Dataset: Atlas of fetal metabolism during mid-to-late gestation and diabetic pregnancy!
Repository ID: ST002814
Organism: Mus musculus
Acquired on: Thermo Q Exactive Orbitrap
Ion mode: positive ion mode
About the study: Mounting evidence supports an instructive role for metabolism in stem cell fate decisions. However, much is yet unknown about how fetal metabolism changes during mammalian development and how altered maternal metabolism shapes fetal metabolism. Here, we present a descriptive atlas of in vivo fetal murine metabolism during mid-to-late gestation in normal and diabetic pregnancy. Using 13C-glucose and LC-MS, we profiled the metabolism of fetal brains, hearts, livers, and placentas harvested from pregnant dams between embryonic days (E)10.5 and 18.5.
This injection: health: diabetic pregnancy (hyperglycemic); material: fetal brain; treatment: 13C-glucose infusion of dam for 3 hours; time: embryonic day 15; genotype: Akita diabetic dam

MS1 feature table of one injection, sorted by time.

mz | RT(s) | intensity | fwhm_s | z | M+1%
424.8107 | 1128 | 2.0e4 | 28 | - | -
356.7766 | 1128 | 1.6e4 | 21 | - | -
806.6626 | 1128 | 1.4e4 | 28 | - | -
846.6171 | 1128 | 1.4e4 | 38 | - | -
420.7508 | 1128 | 1.1e4 | 66 | - | -
752.6459 | 1128 | 1.0e4 | 32 | - | -
582.7060 | 1128 | 9.1e3 | 45 | - | -
702.6697 | 1128 | 8.7e3 | 21 | - | -
602.7143 | 1128 | 8.3e3 | 28 | - | -
682.6614 | 1128 | 7.9e3 | 52 | - | -
351.1302 | 1128 | 7.9e3 | 94 | - | -
803.6248 | 1128 | 7.4e3 | 32 | - | -
322.8569 | 1131 | 1.7e5 | 28 | - | -
218.8653 | 1131 | 1.1e5 | 28 | - | -
460.7686 | 1131 | 1.0e5 | 28 | - | -
622.7247 | 1131 | 9.8e4 | 42 | 1 | 8
422.8129 | 1131 | 8.2e4 | 24 | - | -
522.7689 | 1131 | 7.0e4 | 28 | - | -
262.8549 | 1131 | 6.9e4 | 24 | - | -
176.9379 | 1131 | 6.8e4 | 17 | - | -
176.8996 | 1131 | 6.4e4 | 28 | - | -
398.7685 | 1131 | 5.8e4 | 28 | - | -
94.9393 | 1131 | 3.9e4 | 17 | - | -
324.8546 | 1131 | 3.8e4 | 31 | - | -
354.7786 | 1131 | 3.8e4 | 28 | - | -
560.7246 | 1131 | 3.5e4 | 42 | 1 | 20
176.8472 | 1131 | 3.4e4 | 28 | - | -
194.8765 | 1131 | 2.9e4 | 80 | - | -
176.8813 | 1131 | 2.6e4 | 31 | - | -
98.9261 | 1131 | 2.3e4 | 31 | - | -
94.9063 | 1131 | 2.2e4 | 21 | - | -
176.8152 | 1131 | 2.2e4 | 21 | - | -
400.7667 | 1131 | 2.1e4 | 28 | - | -
176.8645 | 1131 | 2.0e4 | 28 | - | -
164.8972 | 1131 | 1.7e4 | 31 | - | -
446.7922 | 1131 | 1.4e4 | 31 | - | -
792.6351 | 1131 | 1.4e4 | 42 | - | -
840.6094 | 1131 | 1.4e4 | 49 | - | -
436.7235 | 1131 | 1.3e4 | 24 | - | -
783.6481 | 1131 | 1.3e4 | 28 | 1 | 66
